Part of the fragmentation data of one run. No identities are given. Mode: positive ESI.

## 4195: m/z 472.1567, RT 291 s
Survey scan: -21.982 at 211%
469.5441 4
460.8750 4
416.3689 4
414.1237 9
412.1384 13
383.3555 4
378.1042 4
371.0732 4
361.0200 4
357.2249 4
357.0841 100
355.9643 4
346.9094 9
341.0916 4
327.0570 9
325.0472 4
318.6835 4
316.1371 4
314.0715 4
313.0487 4
310.7529 4
310.0794 4
291.0794 9
288.1616 4
275.0989 17
269.0972 9
251.9618 4
250.0447 4
242.0801 4
230.2032 4
198.9808 4
187.1198 4
156.8426 4
138.0582 9
131.8498 4
116.0791 4

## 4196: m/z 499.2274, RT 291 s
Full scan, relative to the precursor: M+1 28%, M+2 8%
422.1038 2
384.1512 17
357.0894 2
354.0736 2
287.1033 3
269.0925 100
154.0252 2
138.0549 2
116.0745 2

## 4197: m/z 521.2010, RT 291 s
485.5812 3
473.2759 3
467.7552 3
467.0442 3
428.0640 3
424.1331 6
422.1182 6
413.0405 3
409.3529 3
406.1291 100
404.0614 3
401.1147 3
384.1484 6
373.2828 3
352.6946 2
352.1669 2
351.1339 2
349.2298 2
349.0906 3
346.1036 6
345.9233 2
332.7724 3
332.0601 6
316.7772 3
309.0903 6
292.6809 3
291.0698 84
290.0613 3
287.1081 3
276.0951 3
269.0879 21
243.7338 3
207.1330 3
183.1482 3
158.9423 3
138.0598 3

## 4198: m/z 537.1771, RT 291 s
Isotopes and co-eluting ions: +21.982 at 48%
461.1918 1
450.3907 1
440.1215 5
436.2588 1
434.3910 1
424.1418 2
422.1038 100
421.1832 1
420.8372 1
416.3173 1
416.0478 2
406.1263 6
398.8634 1
390.1266 1
385.6593 1
384.1594 2
362.8407 1
342.0318 1
327.9752 2
325.0396 1
309.0829 1
307.0627 3
291.0482 1
282.0654 6
281.0584 3
269.0856 2
224.0653 1
223.0713 1
222.0880 1
212.9581 1
199.8461 1
190.8427 1
160.0462 1
148.0667 2
147.0714 2
138.0582 1

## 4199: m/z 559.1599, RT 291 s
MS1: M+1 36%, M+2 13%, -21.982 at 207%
559.1550 100
506.3905 2
499.0863 2
482.0912 2
462.0826 2
457.7245 2
455.0735 2
444.1699 5
444.0159 2
442.0577 2
440.1155 5
422.1125 23
417.3761 2
407.1550 2
406.1178 2
400.1161 2
384.1649 44
384.0382 2
367.9125 2
331.7323 2
322.9451 2
315.1634 2
311.0404 2
300.0672 2
291.0722 2
287.0890 2
269.0948 17
268.0446 2
254.0832 2
185.0513 2
169.9687 2
160.0391 2
141.1199 2
138.0516 5
134.0666 2
87.0381 2

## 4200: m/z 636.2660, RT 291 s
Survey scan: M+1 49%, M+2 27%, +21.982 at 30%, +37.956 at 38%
576.1912 11
559.1583 34
521.1869 100
461.0802 6
451.8564 6
448.8382 6
448.6774 6
443.1161 6
424.1360 6
406.1320 94
402.4415 6
384.1704 28
381.4290 6
378.8725 6
360.9639 6
353.7669 6
330.1396 6
323.2583 6
313.2875 6
287.0938 6
282.9985 6
269.0995 11
266.0053 6
236.0784 6
194.0634 6
189.2250 6
189.0646 6
175.0818 6
173.1236 6
165.8350 6
160.0391 11
158.1036 6
138.0549 11
128.9419 6
116.0745 6
87.1063 6

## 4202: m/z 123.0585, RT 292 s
106.9786 8
106.0329 26
105.0512 9
103.0443 8
102.9088 8
98.9906 8
97.9572 8
96.9195 8
96.0554 9
95.0635 35
82.0533 9
81.9032 9
81.0482 100
80.0517 61
78.0376 26
77.0439 35
76.0418 8
74.0102 8
72.8961 8
68.9972 8
68.0537 18
67.0408 9
66.0046 8
65.0422 9
63.9958 8
60.0898 8
58.9276 8
55.0786 8
54.0313 8
53.0431 18
51.0208 9
50.0169 8
49.0427 8
43.0706 8
42.0356 83
41.0267 18

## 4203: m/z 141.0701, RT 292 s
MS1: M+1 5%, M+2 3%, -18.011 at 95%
123.0597 8
98.9794 1
95.0635 40
82.0533 2
81.0469 100
68.0503 9
54.9858 1
54.0364 3
41.0375 1

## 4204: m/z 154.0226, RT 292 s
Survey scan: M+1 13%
137.0478 21
136.1002 21
131.1536 21
126.1691 21
123.0582 50
119.9399 25
119.0765 25
118.9002 21
118.0696 50
117.0638 21
116.8906 21
113.0676 21
112.0656 50
111.9525 21
111.0058 21
110.1163 21
109.0203 21
108.0803 21
107.9211 21
106.9044 25
104.0482 25
100.0772 25
95.0607 100
91.0602 25
82.0533 25
81.8904 25
81.0494 100
59.9101 21
58.9276 21
56.9667 25
56.0508 21
51.0650 21
49.0398 21
47.9787 21
43.9512 21
42.9766 21

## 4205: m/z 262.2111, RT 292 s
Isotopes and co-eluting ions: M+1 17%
262.2118 37
255.0945 7
244.2101 29
224.0190 7
202.8172 7
202.0334 7
196.0045 7
192.0794 6
190.8893 6
189.9138 6
185.0819 7
163.0866 6
145.0570 15
144.1090 22
142.0380 15
141.0114 7
140.0502 7
129.1048 7
121.8560 7
106.0937 7
102.0949 15
101.0666 22
98.0922 7
91.0548 7
88.0783 15
85.0294 100
83.0518 22
75.9304 7
72.0836 22
70.0683 7
69.0755 7
60.0778 15
59.9504 7
59.0517 7
58.0688 22
55.0546 7

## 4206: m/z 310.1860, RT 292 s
287.0985 6
269.0948 100
253.1186 3
251.0791 18
233.0650 3
223.0860 12
221.0671 3
213.1366 7
200.0269 3
189.0820 41
188.0823 33
172.0306 10
171.0734 82
170.0713 48
154.0235 64
153.0657 2
152.0087 5
141.0532 4
140.0585 5
138.0285 4
136.0116 17
126.0570 3
124.0110 2
123.0769 27
122.0749 39
116.0761 5
107.0731 2
105.9982 2
99.0325 2
98.0601 3
82.0520 4
81.0456 5
72.9633 2
70.0671 51
56.9678 2
42.0347 2

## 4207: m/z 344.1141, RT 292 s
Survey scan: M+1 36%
327.0952 12
303.0813 25
287.1057 12
269.0856 65
251.0881 12
223.0797 12
212.0669 6
200.9980 6
200.0329 6
198.9729 6
197.0467 6
189.0742 19
188.0148 31
174.9869 6
171.0698 42
170.0750 25
168.0685 25
154.0200 59
152.0121 6
150.0622 100
144.8895 6
142.0078 6
140.0618 6
136.0149 19
130.9653 6
123.9938 6
123.0800 19
122.0811 12
117.9215 6
116.0715 19
112.8764 6
105.9881 6
102.9558 6
98.9878 25
98.0629 12
70.0683 12

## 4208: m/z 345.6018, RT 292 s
308.7618 33
303.0592 33
299.0821 33
298.8998 33
288.0781 33
287.1747 33
285.1255 67
278.0016 33
274.3372 33
274.0556 33
268.1320 67
266.2231 33
237.9781 33
235.1637 33
229.0042 33
226.1210 33
217.9460 29
217.1624 29
214.0506 33
188.0129 67
187.0429 33
161.8756 33
156.9641 33
156.0112 33
154.0095 33
150.0587 67
126.0570 33
116.0715 67
98.9850 100
97.9920 33
82.9494 33
74.0658 33
70.0648 67
60.0789 33
55.9677 33
46.9977 33

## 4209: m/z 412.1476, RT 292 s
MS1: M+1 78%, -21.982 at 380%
371.1057 50
353.0298 25
352.0904 100
327.0520 50
309.0113 25
306.0784 21
305.8990 21
304.3132 25
302.7437 21
301.7298 21
300.2328 25
299.1307 21
297.0730 25
296.9423 21
296.7800 21
295.3050 21
295.0708 21
292.0777 25
291.9024 25
291.0291 25
288.9470 25
288.0685 25
287.0104 21
286.1611 21
280.1333 25
278.1492 25
275.0500 25
254.0743 25
248.0929 25
232.0513 25
228.0249 25
222.0189 25
168.9460 25
160.0373 50
147.0748 25
116.0745 100

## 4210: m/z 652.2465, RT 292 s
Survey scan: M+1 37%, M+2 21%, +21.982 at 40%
641.2040 7
612.2123 7
592.9868 7
554.6446 7
542.5872 7
537.5510 7
537.3458 7
537.1829 21
529.1450 7
499.2873 6
494.9100 6
494.2630 6
494.0724 6
493.1170 6
489.9731 6
488.8042 6
481.6593 6
481.4434 6
480.9810 6
480.1183 6
479.9151 6
473.9885 6
440.1126 7
422.1182 100
421.1082 7
412.1555 14
406.1235 7
389.2694 7
356.1871 7
327.0698 7
297.0730 7
271.2848 7
242.2069 14
239.2806 7
160.0462 7
140.0651 7

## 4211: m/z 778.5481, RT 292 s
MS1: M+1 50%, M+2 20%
778.5479 21
666.4619 11
665.5153 11
663.4865 32
663.1752 11
663.0594 11
658.5653 11
652.3875 21
632.6351 11
630.6572 11
603.1875 21
574.3205 11
543.6155 11
537.1959 11
517.2545 11
490.5737 21
488.1178 11
424.8918 11
422.1182 21
415.6666 11
395.0749 11
293.8674 11
291.2377 11
239.9920 11
234.8836 11
228.9511 11
213.0832 21
201.9595 11
197.1690 11
176.7855 11
160.0391 21
155.1645 11
155.0018 11
129.0329 11
116.0776 100
70.0660 21

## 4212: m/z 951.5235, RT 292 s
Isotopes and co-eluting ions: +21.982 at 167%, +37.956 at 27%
951.5284 100
942.1531 15
886.7755 15
854.4780 15
836.6321 15
826.4885 15
808.7910 15
778.5126 15
778.4067 15
721.9450 15
697.7761 15
689.9097 15
680.4849 12
677.9100 12
677.1931 12
676.3961 12
668.7640 12
663.4829 15
662.2599 12
659.1461 15
654.9133 15
652.4628 15
645.2566 15
641.9480 15
641.1720 15
607.3919 15
601.7732 15
559.2846 12
554.1680 12
536.2908 15
501.2267 15
397.4696 15
350.3179 15
207.2140 15
155.0683 15
116.0761 29

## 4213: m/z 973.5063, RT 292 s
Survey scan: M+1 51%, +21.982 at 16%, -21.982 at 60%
973.4941 100
951.5111 27
916.1424 7
913.2648 14
889.0787 7
871.0392 7
870.2596 7
869.1902 7
858.2164 7
848.9493 7
837.0671 7
827.7010 7
807.9958 7
757.2034 7
740.2146 7
734.6579 7
668.0919 7
639.5823 7
599.3314 7
586.6180 14
551.8679 7
475.0079 7
417.0374 7
416.2599 7
409.3017 7
363.1540 7
354.3699 7
343.9005 7
305.1792 7
241.2084 7
229.9452 7
177.8972 7
139.9055 7
127.8813 7
103.0842 7
57.0187 7

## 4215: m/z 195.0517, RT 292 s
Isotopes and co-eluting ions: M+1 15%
177.1087 100
165.8945 43
163.8158 43
163.1761 43
161.1895 43
154.8528 50
152.0084 43
149.9793 43
149.1097 100
148.9828 43
146.0843 43
142.0562 50
140.8394 43
138.0778 43
137.1513 43
136.0131 100
135.8607 43
135.0739 50
132.0288 43
106.0009 100
93.0015 43
92.0444 43
90.9367 43
89.9411 43
87.8726 50
87.1233 43
84.9645 43
81.9628 43
80.0868 43
75.0730 43
74.9136 43
71.9953 43
68.8839 43
64.0924 43
61.8984 43
56.9687 100

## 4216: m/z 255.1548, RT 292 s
214.0461 26
197.0839 2
196.0357 7
191.0910 3
186.0560 2
172.9163 2
172.0359 2
170.0325 2
168.0391 20
165.0882 2
156.0865 3
154.9403 3
154.0215 18
152.0067 7
138.0431 2
136.0114 13
116.9876 3
112.9255 2
110.0733 12
105.9995 9
104.0609 2
101.0735 2
100.0250 3
98.9765 100
93.0462 3
86.0979 3
84.9593 2
84.0460 2
82.9237 2
81.0506 2
72.9656 2
72.0847 5
70.0659 64
56.9666 5
54.9878 7
50.0218 2

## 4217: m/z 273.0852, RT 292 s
237.9517 25
233.0153 25
214.0461 75
210.2572 25
193.0874 25
186.0925 21
184.9516 21
182.1015 21
180.9389 21
180.0572 21
178.7997 21
176.9292 21
175.9454 21
174.8361 21
174.0454 25
173.8971 21
173.1030 21
172.0709 21
171.8885 21
158.0132 25
156.0163 25
154.0198 25
152.0777 50
137.1414 50
137.0147 25
136.0114 50
126.0316 25
117.0363 25
105.8881 25
98.9779 75
79.0351 25
75.0280 25
71.0492 25
70.0670 100
57.9092 25
56.9666 25

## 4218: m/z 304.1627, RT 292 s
172.0654 2
130.0532 14
116.0744 100
84.0447 3
70.0670 42

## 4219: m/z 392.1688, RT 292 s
374.0973 3
351.0833 5
327.8449 3
310.9829 3
304.7296 3
300.9852 3
295.0993 2
294.9979 2
291.8371 2
291.1845 2
291.0070 2
290.8728 2
290.1518 2
288.0085 2
277.1115 5
276.0877 3
275.0868 5
271.1015 3
266.2021 3
250.7560 2
227.2167 3
217.0213 3
202.8149 3
189.1010 3
172.0598 3
171.0860 3
149.0239 8
147.0831 3
143.0815 3
135.9967 3
130.0532 15
116.0744 100
111.8825 3
84.0408 3
71.0895 3
70.0694 13

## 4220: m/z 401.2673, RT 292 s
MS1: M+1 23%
401.2661 100
342.0443 11
341.0651 11
305.7682 11
288.2065 11
286.0490 11
285.1251 11
276.8004 11
271.1848 34
270.0890 23
269.0760 11
268.0995 11
256.0468 11
253.0870 11
227.1087 11
220.0420 11
212.0134 11
187.0772 11
185.1045 11
175.1261 46
169.0627 11
158.0945 11
156.1234 23
153.0411 11
149.0274 11
133.1016 23
129.1046 11
116.0759 57
115.0893 11
114.0573 11
86.1018 57
85.0137 11
72.0800 11
70.0647 11
60.0363 11
56.0496 11

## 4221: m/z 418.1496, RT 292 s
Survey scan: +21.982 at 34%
401.2549 9
358.0801 5
327.1582 5
323.9278 5
321.0986 5
313.2199 4
311.8236 4
310.6905 4
303.0784 100
301.0121 5
298.0981 5
292.2550 4
287.1029 5
286.1464 5
285.2627 4
284.0511 4
283.1115 4
281.7205 4
278.2824 4
269.0852 9
263.3094 5
259.1029 5
258.0069 5
256.9876 5
256.0265 5
244.2449 5
213.0193 5
188.0107 19
175.0108 5
154.0145 5
127.0402 9
116.0774 9
113.9643 5
111.1449 5
109.9937 5
86.0992 5

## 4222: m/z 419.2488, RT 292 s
419.2495 100
359.0328 14
339.1006 14
329.0318 14
322.1571 14
318.0060 14
306.1075 14
304.0897 42
303.0808 56
285.1156 14
272.0372 14
270.0797 14
254.1120 14
247.0687 14
246.1881 42
244.2339 14
235.0750 14
230.0067 14
229.1549 14
189.0141 14
188.0126 14
175.1243 14
174.0658 14
154.0233 14
149.0291 42
147.1189 28
130.0901 28
129.1046 14
116.9907 14
116.0804 14
104.0509 14
101.0481 14
85.1006 28
72.0847 42
71.0907 14
43.0567 14

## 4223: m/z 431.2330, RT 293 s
380.0519 21
371.0618 11
366.8022 11
346.0378 21
316.0542 11
307.0622 11
303.0661 11
300.1252 11
298.1515 100
297.2519 11
292.0821 11
285.1203 11
280.1376 11
272.0720 11
256.1322 32
255.1076 11
253.0981 11
252.1488 21
237.2758 11
217.1083 11
214.7726 11
201.1033 11
199.1153 21
181.0997 11
173.0937 11
172.0340 11
169.0389 11
162.0560 11
160.0389 21
155.0908 11
138.0629 11
116.0744 100
112.0044 11
99.0534 11
74.0597 11
70.0682 11

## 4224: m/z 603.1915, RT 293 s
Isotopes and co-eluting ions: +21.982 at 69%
600.0911 11
543.1921 45
528.6788 11
523.9490 23
510.2649 11
495.6067 11
488.1170 100
476.9511 10
475.4576 10
474.2050 10
472.2790 10
472.0897 11
469.9302 10
469.7932 10
469.3637 10
468.1771 10
464.8593 10
463.1550 10
460.0992 10
458.7407 10
455.4176 10
454.8929 10
431.1510 11
428.1273 34
422.1089 23
403.1884 11
395.0296 11
365.6807 11
335.7498 11
312.8916 11
298.8022 11
298.1539 23
250.2466 11
207.2622 11
116.0819 11
70.0682 11

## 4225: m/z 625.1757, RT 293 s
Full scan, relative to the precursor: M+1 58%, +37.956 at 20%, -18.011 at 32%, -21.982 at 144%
625.1766 40
585.3924 20
583.8769 20
547.8005 20
543.2020 20
538.2999 20
511.9106 40
510.1030 100
508.5203 20
505.1255 20
476.2393 20
466.1631 20
465.6747 20
456.4949 20
456.3628 17
451.9811 17
451.2972 17
428.1069 20
418.1568 20
377.1615 20
361.1396 20
357.8488 20
338.2368 20
303.7418 20
296.1021 20
287.2553 20
238.1859 20
234.0892 20
226.0531 40
220.2797 20
160.0371 20
148.8318 20
143.9553 20
137.0904 20
117.0743 20
54.9326 20

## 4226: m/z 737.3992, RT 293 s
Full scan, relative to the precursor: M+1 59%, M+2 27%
737.3906 100
693.2645 8
677.9713 8
677.0933 8
654.4701 8
649.3962 8
643.3971 8
627.6353 8
622.2214 8
622.0146 8
612.0758 8
573.5621 8
565.1819 8
562.1024 8
552.6761 8
536.4006 7
535.1515 7
535.0182 7
534.3130 7
532.2911 7
532.0901 7
531.9799 7
531.5651 7
528.2394 7
507.0731 8
503.9102 8
475.1665 8
412.1179 8
393.0824 8
363.9600 8
339.1472 8
308.2504 8
290.9951 8
247.8624 8
235.9118 8
111.0797 8

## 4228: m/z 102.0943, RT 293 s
98.0029 2
96.1351 2
95.0674 2
90.0837 2
89.8917 2
89.1219 2
87.0721 2
86.0627 2
80.9405 2
79.1026 2
78.0388 2
77.8837 2
74.0065 4
72.0454 6
70.0706 2
67.0269 2
61.0280 2
59.9666 2
59.0754 15
58.0665 100
57.8985 2
57.0738 2
56.0581 2
54.9087 2
54.0653 2
48.9521 2
44.9114 2
44.0509 2
43.0180 6
42.0373 6
41.0401 6
40.9223 2

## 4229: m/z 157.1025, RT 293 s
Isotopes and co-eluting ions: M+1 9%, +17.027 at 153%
116.0713 6
111.0797 1
98.9765 4
84.0692 1
83.0594 1
71.9512 1
70.0670 100
54.9931 1
43.0567 1
42.0346 8

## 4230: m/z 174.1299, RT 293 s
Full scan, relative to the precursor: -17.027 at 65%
174.1270 9
139.8970 2
138.1455 2
135.9819 2
135.0380 2
134.1315 2
133.8257 2
132.0643 2
128.0274 5
125.9843 2
125.0773 2
122.0250 2
116.0789 5
111.0620 2
104.0767 2
101.0226 11
98.9820 2
97.0827 5
88.0954 5
87.0446 59
86.0653 20
83.0645 5
82.0685 2
71.0611 53
70.0670 56
69.0357 11
68.0560 2
59.0009 2
57.0462 9
54.9847 2
46.0658 100
45.0348 9
44.0481 5
43.0189 15
42.0364 5
41.0392 2

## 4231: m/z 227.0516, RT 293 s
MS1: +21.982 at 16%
182.0920 25
175.8820 21
174.0936 21
168.9640 21
168.0409 21
167.1912 21
165.1080 21
164.1199 21
156.0075 21
154.1140 21
152.0934 21
150.8083 21
148.9090 21
147.8613 21
146.0503 21
145.8330 21
145.0635 21
144.9315 25
143.0260 25
126.0332 25
113.0061 25
112.0550 100
107.0482 25
102.9699 25
101.0156 25
98.9779 50
97.9932 25
96.9927 25
96.0841 25
87.0472 50
84.9930 25
84.0447 50
71.0682 50
70.0647 100
59.0603 25
45.0339 25

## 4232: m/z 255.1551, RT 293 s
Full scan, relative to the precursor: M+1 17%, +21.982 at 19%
232.8995 2
230.0749 2
216.0700 2
214.0503 24
211.9848 2
196.0376 2
195.1257 2
192.1239 2
186.0541 2
172.9477 2
172.7999 2
172.0340 5
168.0446 10
164.1199 5
156.0812 7
154.0180 16
152.0067 7
138.0431 2
136.9374 5
136.0098 12
133.0562 2
116.9876 2
110.0719 36
106.0009 2
98.9792 100
84.9593 2
83.0658 2
82.0532 5
81.0468 5
72.0835 7
71.9500 2
70.0682 48
56.9656 10
54.9858 2
46.0277 2
43.0539 2

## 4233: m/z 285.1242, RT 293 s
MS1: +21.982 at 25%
268.1040 20
267.0879 20
250.0310 20
214.0461 40
207.8493 17
206.1670 17
203.0472 17
202.9050 17
201.2369 17
200.1996 17
199.2502 17
199.0003 17
198.8754 17
198.0874 20
197.2516 17
196.8512 17
192.7907 17
192.1551 17
191.7715 17
191.0910 17
189.8419 17
187.9240 17
172.0193 20
168.0391 20
162.9320 20
154.0233 40
153.0498 20
136.0114 20
126.0695 20
123.0611 20
114.9551 20
110.0748 40
98.9779 100
70.0670 40
56.9613 20
53.9310 20

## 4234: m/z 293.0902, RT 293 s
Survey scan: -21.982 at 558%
245.0714 50
230.2561 43
229.7680 43
226.0446 43
223.8609 43
222.7919 43
221.1316 43
219.8419 43
219.0612 43
215.9502 43
211.8866 43
210.1553 43
209.1501 50
207.2339 43
205.1694 43
198.0795 43
197.1312 43
196.9715 43
196.1203 43
195.8331 43
194.9981 43
194.0436 43
192.0129 50
190.8987 43
190.0898 43
179.8762 50
176.0740 50
172.0857 50
170.0509 100
139.1251 50
138.9577 50
125.8818 50
116.0789 50
46.9013 43
43.0161 43
42.0319 50

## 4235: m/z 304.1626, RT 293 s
172.0672 2
130.0532 14
116.0744 100
84.0447 2
70.0670 33

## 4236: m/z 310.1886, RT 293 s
287.1005 4
269.0898 32
251.0877 5
228.9401 2
223.0815 2
213.1301 72
198.0815 2
195.1178 4
189.0836 36
188.0781 32
180.0742 5
172.0359 4
171.0695 79
170.0655 54
167.1295 2
154.0198 29
153.0620 3
152.0050 3
151.1295 2
141.0613 5
140.0516 7
139.0489 2
138.0283 3
136.0114 5
130.0516 4
126.0584 10
123.0798 35
122.0747 60
116.0744 76
98.0614 8
81.0480 4
70.0670 100
57.0685 1
56.9666 2
55.0379 1
42.0373 2

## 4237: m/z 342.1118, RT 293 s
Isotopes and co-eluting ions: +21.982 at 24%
298.1223 10
269.0875 16
241.1688 3
239.0803 6
238.9717 3
237.1654 6
229.1592 3
227.0557 3
213.1363 10
201.0635 6
195.1257 6
189.0875 6
188.0743 10
183.0510 100
181.0316 3
171.0658 10
170.0674 20
168.0956 3
167.1276 6
166.0176 3
154.0215 10
142.0947 3
136.0131 6
124.0093 13
123.0783 6
122.0731 6
117.8786 3
116.0729 6
110.8858 3
110.0807 3
97.9932 24
97.1035 3
97.0010 6
71.0729 3
70.0682 16
56.9666 3

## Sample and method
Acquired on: ABI Sciex 6600 TripleTOF
Run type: pooled QC
Run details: treatment: quality control; material: Breast cancer cells; sample source: MCF-7 cell
Dataset: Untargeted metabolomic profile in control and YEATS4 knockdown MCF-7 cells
